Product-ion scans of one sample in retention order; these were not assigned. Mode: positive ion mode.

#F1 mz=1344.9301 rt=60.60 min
(507.424, 110)
(604.781, 153)
(687.597, 129)
(694.330, 174)
(742.542, 116)
(760.656, 668)
(761.758, 999)
(776.869, 235)
(788.937, 169)
(789.813, 179)
(873.749, 174)
(958.906, 153)
(961.056, 145)
(1013.146, 254)
(1053.983, 214)
(1124.169, 108)
(1132.337, 130)
(1214.291, 126)
(1285.179, 353)
(1286.168, 190)
(1313.330, 157)
(1326.539, 269)

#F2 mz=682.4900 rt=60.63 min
(311.340, 109)
(312.356, 208)
(327.260, 43)
(342.369, 65)
(376.431, 50)
(502.611, 47)
(551.574, 39)
(606.623, 42)
(608.795, 39)
(610.054, 37)
(621.837, 55)
(622.981, 40)
(624.686, 118)
(625.561, 76)
(626.639, 91)
(636.818, 41)
(646.805, 206)
(647.752, 84)
(650.740, 50)
(663.804, 180)
(664.758, 999)
(665.657, 285)

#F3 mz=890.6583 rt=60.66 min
(184.064, 999)
(504.534, 33)
(626.562, 41)
(635.811, 34)
(705.795, 111)
(759.799, 50)
(792.618, 24)
(830.807, 54)
(831.806, 47)
(871.990, 35)
(872.911, 123)
(873.959, 44)

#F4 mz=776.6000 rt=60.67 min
(184.061, 608)
(185.065, 47)
(385.334, 317)
(390.312, 37)
(392.357, 999)
(591.725, 98)
(635.680, 47)
(732.578, 28)
(733.641, 169)
(758.705, 204)

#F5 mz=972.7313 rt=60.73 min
(106.889, 87)
(174.846, 67)
(184.072, 825)
(252.266, 110)
(264.268, 999)
(265.008, 85)
(265.849, 56)
(282.278, 175)
(315.337, 56)
(353.879, 51)
(385.105, 65)
(399.259, 66)
(515.926, 62)
(520.891, 59)
(559.391, 66)
(574.040, 56)
(630.613, 103)
(807.174, 64)
(832.348, 68)
(901.444, 61)

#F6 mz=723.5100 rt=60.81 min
(184.018, 222)
(185.046, 49)
(186.060, 44)
(364.311, 27)
(371.127, 42)
(372.062, 36)
(373.174, 47)
(577.717, 32)
(599.652, 156)
(606.777, 27)
(608.551, 61)
(611.642, 26)
(625.693, 33)
(663.516, 312)
(664.563, 999)
(665.637, 41)
(667.595, 85)
(677.650, 32)
(678.629, 54)
(704.824, 107)
(705.625, 172)
(706.635, 167)

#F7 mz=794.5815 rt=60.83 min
(184.069, 473)
(406.478, 22)
(407.472, 24)
(526.511, 49)
(609.745, 25)
(611.747, 24)
(614.793, 73)
(632.808, 31)
(639.657, 88)
(653.679, 999)
(654.596, 32)
(734.698, 29)
(735.663, 286)
(751.646, 250)
(776.862, 64)

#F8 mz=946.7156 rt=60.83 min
(91.933, 48)
(137.157, 49)
(184.072, 784)
(199.776, 42)
(228.244, 40)
(228.265, 44)
(236.044, 40)
(252.268, 124)
(264.268, 999)
(276.337, 46)
(282.278, 110)
(284.330, 64)
(317.918, 46)
(383.410, 43)
(405.712, 49)
(574.559, 49)
(604.605, 123)
(690.276, 47)
(726.284, 54)
(737.359, 50)
(831.174, 42)

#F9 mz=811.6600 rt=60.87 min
(184.033, 602)
(627.622, 31)
(628.641, 144)
(670.762, 32)
(751.753, 157)
(752.663, 999)
(793.804, 179)

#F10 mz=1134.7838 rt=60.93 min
(106.893, 44)
(106.930, 44)
(140.119, 43)
(203.805, 48)
(242.988, 46)
(261.964, 46)
(309.278, 117)
(387.860, 54)
(404.457, 48)
(449.429, 45)
(551.313, 119)
(632.823, 50)
(872.274, 48)
(877.750, 48)
(893.475, 50)
(1112.952, 45)
(1134.770, 999)

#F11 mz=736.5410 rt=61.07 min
(124.999, 48)
(184.073, 999)
(185.076, 257)
(186.077, 105)
(294.315, 119)

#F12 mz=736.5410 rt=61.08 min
(184.006, 999)
(184.993, 246)
(186.037, 69)
(378.395, 34)
(551.643, 43)
(595.724, 72)
(607.622, 23)
(612.662, 186)
(663.525, 538)
(675.711, 41)
(676.765, 70)
(678.763, 20)
(693.659, 26)
(700.914, 21)
(701.758, 59)
(717.812, 61)
(718.753, 217)
(719.653, 107)

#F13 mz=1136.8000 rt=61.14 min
(501.578, 161)
(509.481, 124)
(532.272, 140)
(540.176, 123)
(554.531, 266)
(570.923, 151)
(614.842, 143)
(625.520, 209)
(650.872, 279)
(886.008, 124)
(918.786, 123)
(967.378, 153)
(1007.183, 125)
(1023.214, 185)
(1045.236, 154)
(1048.971, 146)
(1091.953, 160)
(1093.222, 159)
(1105.031, 144)
(1119.015, 999)
(1120.054, 251)
(1123.708, 289)

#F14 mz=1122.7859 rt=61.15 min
(283.157, 605)
(309.367, 999)
(339.269, 669)
(358.265, 141)
(445.505, 170)
(471.340, 265)
(488.500, 208)
(498.304, 175)
(514.400, 160)
(518.480, 190)
(625.727, 152)
(816.799, 143)
(860.775, 153)
(868.803, 171)
(951.031, 203)
(964.965, 293)
(1034.803, 245)
(1063.638, 148)
(1067.231, 187)
(1090.940, 239)
(1104.974, 999)
(1106.490, 336)

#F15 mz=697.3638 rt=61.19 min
(305.333, 197)
(323.338, 999)
(324.155, 26)
(340.062, 289)
(566.769, 119)
(641.607, 53)
(678.316, 56)
(679.122, 113)
(680.322, 959)

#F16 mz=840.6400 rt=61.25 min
(184.013, 999)
(184.991, 39)
(655.668, 568)
(780.724, 23)
(781.726, 70)
(782.694, 28)
(822.101, 21)
(822.983, 54)

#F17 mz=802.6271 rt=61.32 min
(184.000, 705)
(184.909, 40)
(414.302, 87)
(509.293, 37)
(661.670, 146)
(679.645, 86)
(742.640, 21)
(743.628, 22)
(759.615, 999)
(760.393, 49)
(784.785, 80)

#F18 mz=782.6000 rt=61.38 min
(93.070, 37)
(95.086, 43)
(107.085, 27)
(109.101, 27)
(121.101, 41)
(146.981, 128)
(164.008, 32)
(184.073, 860)
(264.268, 72)
(294.315, 49)
(295.318, 61)
(389.305, 536)
(390.308, 999)
(391.311, 667)
(392.292, 121)
(393.295, 178)
(394.298, 86)
(577.514, 46)
(599.499, 113)
(602.586, 31)
(641.596, 33)
(723.488, 65)

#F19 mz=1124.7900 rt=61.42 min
(471.349, 299)
(472.879, 294)
(498.421, 624)
(504.450, 427)
(518.422, 718)
(521.509, 369)
(522.462, 387)
(552.686, 284)
(616.714, 337)
(739.757, 318)
(762.860, 327)
(772.248, 297)
(824.793, 307)
(840.677, 272)
(899.017, 283)
(953.013, 562)
(986.034, 378)
(1067.133, 526)
(1093.013, 790)
(1095.122, 624)
(1107.074, 854)
(1108.000, 999)

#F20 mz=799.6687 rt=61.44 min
(184.081, 999)
(184.913, 41)
(657.705, 21)
(658.729, 389)
(740.753, 26)
(781.809, 257)

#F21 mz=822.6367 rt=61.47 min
(184.070, 999)
(554.449, 32)
(639.685, 31)
(681.698, 504)
(762.723, 138)
(763.699, 324)
(804.895, 37)

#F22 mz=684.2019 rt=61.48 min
(149.045, 426)
(167.056, 123)
(221.084, 425)
(222.085, 62)
(223.064, 81)
(225.043, 392)
(239.095, 246)
(281.051, 141)
(285.010, 274)
(299.062, 197)
(341.018, 602)
(342.019, 160)
(355.070, 551)
(356.071, 165)
(359.029, 999)
(360.029, 273)
(361.026, 57)
(400.985, 138)
(418.996, 86)
(429.089, 318)
(430.089, 119)
(475.004, 67)

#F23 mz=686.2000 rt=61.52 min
(149.045, 565)
(167.055, 175)
(221.084, 462)
(223.078, 162)
(225.043, 445)
(227.039, 144)
(239.094, 305)
(285.009, 296)
(287.006, 155)
(299.061, 203)
(341.017, 475)
(342.018, 293)
(343.015, 506)
(355.069, 505)
(356.070, 290)
(357.067, 535)
(359.028, 924)
(360.028, 519)
(361.025, 999)
(429.088, 187)
(430.088, 148)
(431.086, 370)

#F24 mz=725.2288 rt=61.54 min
(361.300, 260)
(362.382, 49)
(364.280, 999)
(365.273, 167)
(594.818, 63)
(601.672, 52)
(608.753, 40)
(627.690, 94)
(650.659, 40)
(664.631, 60)
(665.561, 115)
(666.630, 187)
(667.944, 47)
(668.712, 139)
(669.672, 193)
(681.701, 110)
(682.691, 31)
(689.189, 32)
(689.816, 64)
(706.735, 318)
(707.719, 334)
(708.604, 44)

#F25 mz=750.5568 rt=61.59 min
(184.114, 288)
(185.174, 81)
(359.361, 134)
(361.326, 139)
(364.354, 999)
(365.224, 64)
(366.314, 60)
(387.323, 388)
(390.339, 638)
(392.443, 499)
(565.708, 87)
(607.706, 87)
(609.755, 282)
(626.648, 409)
(627.430, 70)
(649.829, 123)
(663.531, 209)
(693.812, 52)
(707.692, 78)
(715.780, 55)
(732.022, 71)
(732.830, 636)

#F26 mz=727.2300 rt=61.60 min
(364.380, 188)
(365.436, 72)
(414.464, 152)
(415.414, 116)
(585.655, 122)
(595.159, 80)
(595.862, 269)
(596.867, 502)
(609.823, 374)
(610.762, 77)
(625.724, 92)
(628.753, 141)
(629.809, 132)
(649.831, 73)
(667.719, 126)
(669.749, 97)
(670.680, 165)
(683.706, 999)
(684.678, 326)
(695.888, 78)
(708.802, 310)
(709.762, 673)

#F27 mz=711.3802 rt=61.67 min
(319.335, 208)
(337.354, 999)
(340.030, 287)
(342.410, 66)
(442.435, 28)
(564.700, 22)
(580.755, 94)
(590.700, 70)
(591.797, 22)
(594.817, 51)
(612.755, 73)
(613.691, 28)
(652.716, 31)
(653.824, 36)
(654.680, 34)
(655.595, 87)
(664.742, 21)
(665.605, 93)
(666.518, 39)
(675.886, 25)
(692.878, 222)
(694.249, 941)

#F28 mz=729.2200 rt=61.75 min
(184.021, 49)
(337.390, 75)
(339.332, 134)
(340.398, 58)
(364.295, 43)
(390.327, 999)
(391.331, 220)
(392.331, 319)
(393.436, 86)
(455.527, 56)
(476.479, 49)
(587.785, 41)
(596.871, 93)
(597.747, 363)
(612.728, 198)
(669.686, 84)
(670.654, 52)
(685.769, 161)
(686.745, 86)
(710.738, 331)
(711.753, 429)
(712.803, 81)

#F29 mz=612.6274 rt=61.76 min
(312.385, 45)
(313.341, 100)
(339.367, 91)
(355.100, 116)
(356.165, 76)
(357.136, 177)
(398.485, 43)
(412.504, 59)
(426.522, 97)
(440.532, 58)
(524.669, 102)
(534.707, 38)
(536.711, 43)
(538.679, 114)
(550.719, 51)
(552.726, 145)
(566.715, 146)
(576.715, 45)
(577.665, 113)
(578.885, 63)
(594.774, 999)
(595.632, 124)

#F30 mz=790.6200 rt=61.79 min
(124.999, 26)
(184.073, 999)
(185.076, 232)
(186.077, 106)

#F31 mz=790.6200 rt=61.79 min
(184.027, 803)
(185.018, 216)
(186.089, 91)
(605.647, 999)
(649.706, 43)
(772.779, 40)

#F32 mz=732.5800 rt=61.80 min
(184.029, 307)
(339.309, 173)
(340.312, 215)
(341.312, 70)
(392.359, 838)
(393.339, 999)
(394.315, 294)
(591.673, 162)
(713.662, 278)
(714.663, 212)

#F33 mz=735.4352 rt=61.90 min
(184.076, 999)
(184.990, 88)
(322.106, 191)
(361.435, 321)
(379.438, 811)
(393.456, 27)
(394.397, 40)
(395.411, 28)
(592.837, 36)
(593.717, 136)
(594.739, 66)
(716.802, 90)
(718.322, 488)

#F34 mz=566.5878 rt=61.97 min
(239.289, 22)
(267.299, 999)
(268.276, 25)
(281.331, 303)
(282.332, 136)
(295.365, 31)
(299.346, 97)
(300.364, 129)
(309.382, 335)
(310.358, 174)
(327.399, 103)
(536.793, 23)
(547.675, 74)
(548.692, 254)
(549.658, 30)

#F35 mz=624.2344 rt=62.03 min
(149.044, 647)
(150.043, 117)
(167.055, 196)
(207.031, 64)
(221.084, 999)
(222.084, 485)
(225.042, 909)
(226.042, 388)
(239.094, 626)
(240.095, 330)
(281.050, 210)
(282.051, 160)
(295.102, 382)
(296.103, 311)
(299.061, 334)
(300.061, 237)
(313.112, 78)
(314.113, 58)
(355.069, 79)
(356.069, 78)
(369.121, 98)
(370.122, 147)

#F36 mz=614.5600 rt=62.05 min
(95.085, 103)
(238.252, 57)
(248.236, 222)
(250.252, 614)
(262.252, 661)
(264.268, 999)
(265.271, 337)
(266.284, 201)
(268.263, 98)
(280.263, 122)
(297.333, 57)
(412.413, 55)
(413.417, 106)
(441.448, 88)
(455.463, 83)
(483.495, 60)
(539.554, 56)
(553.574, 63)
(567.588, 100)
(568.593, 59)
(595.620, 116)
(596.569, 97)

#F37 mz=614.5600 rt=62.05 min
(250.308, 93)
(262.264, 140)
(264.323, 321)
(265.312, 151)
(266.276, 51)
(313.368, 65)
(314.303, 109)
(340.382, 104)
(341.342, 89)
(357.160, 59)
(358.144, 35)
(483.676, 66)
(497.710, 47)
(511.679, 38)
(539.650, 39)
(553.711, 68)
(567.674, 61)
(579.683, 250)
(584.692, 75)
(595.771, 625)
(596.715, 999)
(597.621, 345)

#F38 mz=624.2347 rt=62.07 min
(147.065, 30)
(149.044, 497)
(167.055, 149)
(207.031, 58)
(209.011, 38)
(221.083, 999)
(225.042, 859)
(227.021, 40)
(239.094, 665)
(281.050, 253)
(295.102, 456)
(299.061, 371)
(313.113, 80)
(341.018, 23)
(355.069, 102)
(359.028, 44)
(369.121, 147)

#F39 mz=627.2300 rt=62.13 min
(207.036, 24)
(221.125, 184)
(222.124, 168)
(223.096, 147)
(224.150, 59)
(295.158, 149)
(296.160, 190)
(297.166, 193)
(298.136, 128)
(341.370, 41)
(369.177, 79)
(370.230, 188)
(371.213, 215)
(372.180, 232)
(444.302, 56)
(445.257, 66)
(446.210, 111)
(519.368, 41)
(520.217, 66)
(571.552, 139)
(608.731, 139)
(610.154, 999)

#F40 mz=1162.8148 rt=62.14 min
(540.624, 105)
(560.465, 150)
(566.665, 177)
(588.684, 117)
(596.762, 101)
(604.521, 120)
(612.737, 95)
(616.058, 157)
(634.792, 94)
(875.321, 201)
(959.957, 139)
(1000.135, 185)
(1001.066, 330)
(1050.994, 135)
(1061.165, 199)
(1063.177, 106)
(1087.238, 163)
(1102.959, 164)
(1127.173, 221)
(1131.302, 118)
(1145.081, 999)
(1145.977, 202)

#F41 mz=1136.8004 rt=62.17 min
(487.336, 159)
(511.522, 136)
(512.411, 61)
(526.349, 165)
(530.451, 155)
(579.602, 77)
(606.462, 76)
(632.801, 196)
(650.743, 160)
(768.780, 216)
(824.004, 135)
(843.383, 51)
(852.085, 84)
(880.664, 170)
(908.767, 72)
(965.073, 264)
(974.892, 321)
(1027.160, 66)
(1067.642, 107)
(1087.227, 184)
(1119.016, 999)

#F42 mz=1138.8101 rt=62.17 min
(446.314, 395)
(463.774, 276)
(514.686, 396)
(533.360, 280)
(602.872, 321)
(829.962, 478)
(874.713, 338)
(901.060, 374)
(951.266, 536)
(975.338, 390)
(981.191, 392)
(997.755, 657)
(1027.330, 850)
(1049.248, 340)
(1062.159, 269)
(1065.084, 473)
(1075.674, 288)
(1097.317, 632)
(1107.156, 282)
(1108.959, 352)
(1121.206, 999)
(1122.105, 870)

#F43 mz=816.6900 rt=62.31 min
(124.999, 38)
(184.073, 999)
(185.076, 259)
(186.077, 153)

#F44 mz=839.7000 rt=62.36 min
(184.011, 999)
(184.841, 28)
(470.688, 105)
(654.679, 176)
(698.798, 47)
(699.854, 27)
(762.732, 20)
(779.902, 23)
(780.697, 45)
(781.711, 23)
(821.885, 376)

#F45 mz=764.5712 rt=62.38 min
(125.000, 24)
(184.073, 999)
(185.076, 245)
(186.077, 117)

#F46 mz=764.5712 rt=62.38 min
(184.067, 999)
(185.078, 312)
(186.137, 68)
(255.271, 31)
(323.396, 44)
(378.362, 133)
(387.437, 61)
(467.434, 54)
(491.486, 92)
(575.612, 29)
(577.695, 45)
(578.770, 50)
(579.642, 438)
(623.607, 377)
(677.702, 43)
(703.821, 45)
(704.786, 36)
(706.818, 49)
(729.065, 38)
(745.876, 123)
(746.821, 272)
(747.812, 105)

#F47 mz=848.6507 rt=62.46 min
(184.019, 999)
(184.811, 25)
(538.434, 30)
(552.457, 26)
(662.772, 30)
(663.740, 156)
(707.719, 685)
(788.846, 28)
(789.684, 67)
(830.005, 26)
(830.874, 83)
(831.824, 35)

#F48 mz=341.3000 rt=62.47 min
(81.063, 96)
(83.082, 80)
(95.070, 187)
(97.090, 148)
(109.035, 176)
(111.093, 151)
(123.063, 194)
(137.086, 130)
(151.139, 74)
(153.138, 26)
(165.151, 47)
(179.213, 28)
(193.245, 28)
(215.265, 34)
(248.308, 27)
(249.268, 168)
(265.262, 37)
(266.287, 51)
(267.268, 536)
(281.310, 27)
(285.278, 999)
(323.342, 77)

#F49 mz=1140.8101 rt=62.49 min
(487.540, 78)
(514.529, 118)
(527.427, 73)
(532.297, 95)
(546.263, 85)
(564.382, 97)
(658.673, 73)
(667.360, 67)
(779.870, 81)
(793.402, 76)
(978.732, 74)
(993.020, 77)
(1025.145, 86)
(1029.263, 151)
(1032.003, 95)
(1041.180, 74)
(1081.350, 92)
(1082.107, 71)
(1083.075, 200)
(1109.149, 230)
(1123.070, 999)
(1132.004, 79)

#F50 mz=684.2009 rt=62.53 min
(149.044, 267)
(167.055, 71)
(221.084, 310)
(223.063, 65)
(225.042, 297)
(239.094, 213)
(266.999, 25)
(281.051, 104)
(285.009, 191)
(295.102, 32)
(299.061, 176)
(341.017, 486)
(355.069, 584)
(359.028, 999)
(400.984, 104)
(403.202, 46)
(415.036, 24)
(418.995, 66)
(429.088, 374)
(459.264, 21)
(475.002, 53)
(489.055, 21)

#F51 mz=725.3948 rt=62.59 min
(333.389, 251)
(340.022, 235)
(351.385, 999)
(669.596, 28)
(706.192, 23)
(707.275, 68)
(708.392, 591)

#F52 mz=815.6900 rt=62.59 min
(184.073, 999)
(185.047, 146)
(186.019, 50)
(797.790, 275)

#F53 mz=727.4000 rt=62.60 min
(251.271, 21)
(333.397, 260)
(335.411, 105)
(340.104, 180)
(341.071, 70)
(342.120, 230)
(351.400, 995)
(352.406, 558)
(353.425, 696)
(363.274, 31)
(553.565, 24)
(596.804, 43)
(609.862, 35)
(629.847, 22)
(669.766, 46)
(670.694, 76)
(671.649, 40)
(707.994, 29)
(708.875, 193)
(709.681, 708)
(710.478, 999)

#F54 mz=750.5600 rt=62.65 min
(184.073, 999)
(185.076, 248)
(186.077, 106)
(626.583, 95)

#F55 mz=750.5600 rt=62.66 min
(184.026, 999)
(184.987, 249)
(185.986, 90)
(361.381, 25)
(364.333, 128)
(387.365, 56)
(390.278, 95)
(392.328, 58)
(518.698, 28)
(609.694, 39)
(626.672, 386)
(694.675, 22)
(731.896, 34)
(732.690, 139)

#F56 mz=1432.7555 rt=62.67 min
(619.954, 643)
(622.578, 326)
(741.698, 713)
(754.646, 336)
(759.566, 454)
(795.703, 362)
(804.634, 362)
(823.788, 456)
(1073.145, 413)
(1111.157, 362)
(1134.442, 301)
(1204.247, 373)
(1273.844, 491)
(1285.319, 999)
(1368.087, 452)
(1372.338, 959)
(1373.250, 397)
(1398.258, 449)
(1401.169, 593)
(1414.332, 850)
(1415.201, 913)
(1416.032, 657)

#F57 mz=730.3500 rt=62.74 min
(339.312, 218)
(392.311, 999)
(393.226, 25)
(711.882, 42)
(712.701, 164)

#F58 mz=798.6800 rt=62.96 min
(184.013, 999)
(184.855, 57)
(309.270, 371)
(340.304, 56)
(459.400, 375)
(525.469, 66)
(551.687, 32)
(591.698, 24)
(613.684, 36)
(615.646, 37)
(618.777, 40)
(636.768, 21)
(656.859, 21)
(657.692, 611)
(738.848, 94)
(739.654, 656)
(740.777, 22)
(755.621, 118)
(766.776, 22)
(780.752, 406)
(781.716, 49)

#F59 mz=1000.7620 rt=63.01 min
(627.675, 64)
(629.700, 48)
(637.685, 50)
(640.609, 178)
(649.587, 61)
(655.655, 72)
(658.848, 370)
(676.671, 74)
(803.003, 47)
(896.978, 54)
(902.925, 77)
(919.888, 89)
(940.931, 133)
(941.656, 93)
(942.896, 113)
(956.155, 57)
(964.927, 78)
(965.734, 55)
(968.974, 119)
(982.348, 124)
(982.965, 999)
(983.676, 158)

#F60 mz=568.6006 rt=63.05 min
(549.723, 999)
(550.733, 909)
(551.766, 283)

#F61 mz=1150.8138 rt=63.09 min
(367.421, 124)
(515.509, 135)
(522.259, 156)
(538.440, 158)
(540.554, 225)
(545.508, 165)
(548.438, 890)
(554.511, 131)
(749.952, 125)
(826.715, 128)
(864.936, 126)
(866.649, 127)
(964.985, 144)
(997.095, 220)
(1006.826, 159)
(1020.871, 186)
(1022.976, 133)
(1057.218, 160)
(1077.329, 128)
(1115.277, 172)
(1133.245, 999)
(1134.040, 199)

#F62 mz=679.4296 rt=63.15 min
(567.374, 246)
(623.396, 999)
(624.338, 26)
(660.784, 84)
(661.716, 80)
(662.632, 24)

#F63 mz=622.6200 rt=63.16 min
(95.085, 63)
(97.101, 36)
(109.101, 49)
(111.117, 21)
(123.117, 26)
(238.252, 145)
(256.263, 269)
(264.268, 26)
(266.283, 150)
(274.273, 50)
(282.279, 25)
(284.294, 272)
(300.289, 28)
(302.304, 42)
(338.341, 23)
(366.372, 29)
(586.589, 88)
(604.599, 999)

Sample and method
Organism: Homo sapiens
Instrument: LTQ Orbitrap Velos
Time: 48 h
Material: primary lung fibroblasts
Treatment: mock infection (control)
Method: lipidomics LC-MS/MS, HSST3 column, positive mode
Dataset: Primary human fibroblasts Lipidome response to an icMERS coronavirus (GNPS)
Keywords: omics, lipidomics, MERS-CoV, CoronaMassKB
